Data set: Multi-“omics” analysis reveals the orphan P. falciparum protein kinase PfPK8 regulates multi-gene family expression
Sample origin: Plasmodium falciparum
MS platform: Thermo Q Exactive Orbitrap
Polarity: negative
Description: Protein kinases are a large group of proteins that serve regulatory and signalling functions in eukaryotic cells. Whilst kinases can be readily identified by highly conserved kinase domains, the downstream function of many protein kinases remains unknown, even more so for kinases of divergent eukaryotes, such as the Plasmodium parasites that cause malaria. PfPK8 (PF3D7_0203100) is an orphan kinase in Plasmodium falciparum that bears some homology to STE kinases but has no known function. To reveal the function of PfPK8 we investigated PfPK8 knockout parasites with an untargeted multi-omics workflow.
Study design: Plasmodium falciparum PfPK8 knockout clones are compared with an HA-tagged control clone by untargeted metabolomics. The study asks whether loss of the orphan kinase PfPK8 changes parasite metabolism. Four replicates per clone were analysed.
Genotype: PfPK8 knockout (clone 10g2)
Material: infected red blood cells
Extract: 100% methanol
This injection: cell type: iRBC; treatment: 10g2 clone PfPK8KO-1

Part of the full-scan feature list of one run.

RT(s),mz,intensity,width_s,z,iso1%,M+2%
1713,277.217,3.3e5,17,-,-,-
1713,137.941,3.3e5,27,-,-,-
1713,378.265,1.5e5,9,-,-,-
1713,1003.689,8.9e4,15,-,-,-
1713,160.077,8.5e4,13,-,-,-
1713,273.207,4.4e5,19,-,-,-
1713,763.505,4.0e5,25,1,50,-
1713,595.419,3.9e5,24,-,-,-
1713,717.483,3.0e5,14,-,-,-
1713,777.522,2.9e5,25,1,61,-
1713,714.477,2.1e5,19,-,-,-
1713,483.319,2.1e5,15,-,-,-
1713,455.324,1.9e5,8,-,-,-
1713,471.319,1.0e5,24,-,-,-
1714,297.244,4.5e5,19,-,-,-
1714,353.200,2.1e5,8,-,-,-
1715,213.186,4.6e5,21,-,-,-
1715,299.259,3.2e5,19,-,-,-
1715,496.307,2.0e5,10,-,-,-
1715,989.672,1.7e5,12,-,-,-
1715,755.493,1.6e5,25,-,-,-
1715,228.193,8.3e4,8,-,-,-
1715,383.229,6.1e4,10,-,-,-
1716,227.238,4.3e5,6,-,-,-
1716,965.666,4.3e5,32,-,-,-
1716,205.160,3.5e5,24,-,-,-
1716,693.493,3.0e5,23,-,-,-
1716,255.277,2.2e5,6,-,-,-
1716,749.488,2.0e5,8,-,-,-
1716,482.831,1.6e5,8,-,-,-
1716,718.486,1.5e5,14,-,-,-
1716,513.249,1.4e5,6,-,-,-
1717,112.978,4.3e5,20,-,-,-
1717,116.072,3.6e5,546,-,-,-
1717,255.270,2.9e5,7,-,-,-
1717,451.263,2.8e5,15,-,-,-
1717,715.463,1.6e5,22,1,36,-
1717,739.359,1.5e5,8,-,-,-
1717,225.137,1.4e5,5,-,-,-
1717,170.155,1.3e5,16,-,-,-
1717,185.129,7.4e4,19,-,-,-
1717,307.228,7.4e4,6,-,-,-
1718,198.059,1.9e5,11,-,-,-
1718,700.482,1.9e5,20,-,-,-
1718,462.246,1.1e5,19,-,-,-
1718,213.151,9.3e4,31,-,-,-
1718,381.203,5.5e4,7,-,-,-
1719,198.187,2.5e5,5,-,-,-
1719,266.151,1.9e5,15,-,-,-
1719,762.483,1.5e5,23,-,-,-
1719,103.015,1.3e5,17,-,-,-
1719,596.423,1.3e5,11,-,-,-
1719,339.229,1.2e5,8,-,-,-
1719,131.091,1.1e5,9,-,-,-
1719,695.506,1.1e5,4,-,-,-
1720,125.900,3.9e5,24,-,-,-
1720,214.833,2.6e5,23,-,-,-
1720,203.869,2.5e5,9,-,-,-
1720,875.685,1.3e5,9,-,-,-
1720,473.282,1.3e5,4,-,-,-
1720,127.897,1.1e5,8,-,-,-
1721,451.277,2.5e5,8,-,-,-
1721,257.151,1.0e5,44,-,-,-
1721,709.489,9.8e4,16,-,-,-
1721,214.190,8.6e4,9,-,-,-
1721,114.933,5.0e4,14,-,-,-
1722,248.582,7.5e4,10,-,-,-
1723,777.454,1.5e5,24,-,-,-
1723,371.219,1.0e5,6,-,-,-
1724,227.232,3.1e5,4,-,-,-
1724,255.269,1.7e5,6,-,-,-
1724,513.249,1.0e5,6,-,-,-
1725,235.121,6.6e4,12,-,-,-
1725,114.928,6.3e4,9,-,-,-
1727,91.022,2.0e5,24,-,-,-
1727,225.115,8.8e4,21,-,-,-
1728,699.479,3.8e5,41,-,-,-
1728,112.979,2.5e5,5,-,-,-
1728,861.436,5.0e4,8,-,-,-
1728,775.472,6.4e4,10,-,-,-
1729,473.311,3.7e5,32,-,-,-
1729,761.480,3.3e5,45,-,-,-
1729,219.176,1.8e5,31,-,-,-
1729,763.492,6.0e4,7,-,-,-
1729,309.219,5.0e4,9,-,-,-
1730,535.313,1.1e5,18,1,43,-
1730,112.972,1.0e5,8,-,-,-
1730,778.457,7.4e4,19,-,-,-
1730,221.801,6.6e4,14,-,-,-
1730,783.462,6.5e4,16,-,-,-
1730,839.454,4.9e4,13,-,-,-
1731,112.994,3.1e5,15,-,-,-
1731,451.245,7.9e4,9,-,-,-
1731,261.137,6.0e4,10,-,-,-
1731,196.867,5.5e4,14,-,-,-
1732,474.314,1.0e5,15,-,-,-
1732,551.286,6.4e4,24,-,-,-
1733,799.435,5.8e4,10,1,27,-
1733,134.865,5.5e4,14,-,-,-
1735,112.994,3.4e5,5,-,-,-
1737,149.097,6.0e4,14,-,-,-
1738,227.130,8.1e4,32,-,-,-
1739,306.077,5.1e4,44,-,-,-
1742,163.051,1.5e5,27,1,13,-
1742,163.113,7.9e4,19,-,-,-
1743,112.977,3.0e5,14,-,-,-
1746,229.109,3.6e5,21,-,-,-
1747,120.046,6.1e4,23,-,-,-
1750,132.868,6.4e4,32,-,-,-
1751,213.115,4.6e5,24,1,14,-
1751,100.986,4.2e5,38,-,-,-
1755,112.970,6.1e4,6,-,-,-
1758,112.979,2.6e5,8,-,-,-
1759,112.992,2.1e5,22,-,-,-
1763,112.972,9.0e4,16,-,-,-
1765,93.034,1.4e5,16,-,-,-
1767,326.852,5.2e4,113,-,-,-
1770,100.986,3.9e5,14,-,-,-
1777,112.977,2.8e5,18,-,-,-
1781,150.002,8.0e4,16,-,-,-
1783,206.047,6.1e4,63,-,-,-
1785,112.993,2.6e5,11,-,-,-
1795,112.994,2.3e5,4,-,-,-
1799,112.979,2.1e5,10,-,-,-
1801,112.973,8.3e4,17,-,-,-
1802,112.993,1.9e5,6,-,-,-
1803,112.977,2.9e5,4,-,-,-
1803,112.997,1.5e5,7,-,-,-
1806,100.986,4.2e5,107,-,-,-
1810,113.989,2.9e5,27,-,-,-
1811,112.979,2.0e5,10,-,-,-
1813,112.977,2.8e5,22,-,-,-
1814,96.970,1.5e5,28,-,-,-
1818,112.997,1.7e5,8,-,-,-
1818,149.018,7.2e4,21,-,-,-
1822,112.992,1.8e5,7,-,-,-
1829,112.994,2.5e5,10,-,-,-
1829,113.989,2.4e5,9,-,-,-
1829,112.979,1.6e5,16,-,-,-
1830,112.975,9.2e4,7,-,-,-
1830,227.225,5.1e4,12,-,-,-
1830,255.261,5.0e4,13,-,-,-
1833,112.996,1.4e5,11,-,-,-
1838,96.970,1.3e5,15,-,-,-
1844,112.994,2.7e5,8,-,-,-
1855,112.999,6.2e4,10,-,-,-
1861,112.973,7.9e4,25,-,-,-
1864,113.989,2.8e5,63,-,-,-
1865,112.993,3.1e5,19,-,-,-
1867,112.979,2.0e5,27,-,-,-
1870,112.994,2.6e5,6,-,-,-
1872,112.972,5.6e4,11,-,-,-
1877,112.977,3.2e5,16,-,-,-
1877,227.178,5.2e4,9,-,-,-
1878,112.973,1.0e5,12,-,-,-
1880,112.979,2.0e5,5,-,-,-
1890,112.994,2.5e5,18,-,-,-
1891,112.977,2.4e5,14,-,-,-
1899,112.999,9.9e4,13,-,-,-
1910,112.977,2.6e5,10,-,-,-
1910,112.996,1.7e5,8,-,-,-
1911,112.992,1.0e5,12,-,-,-
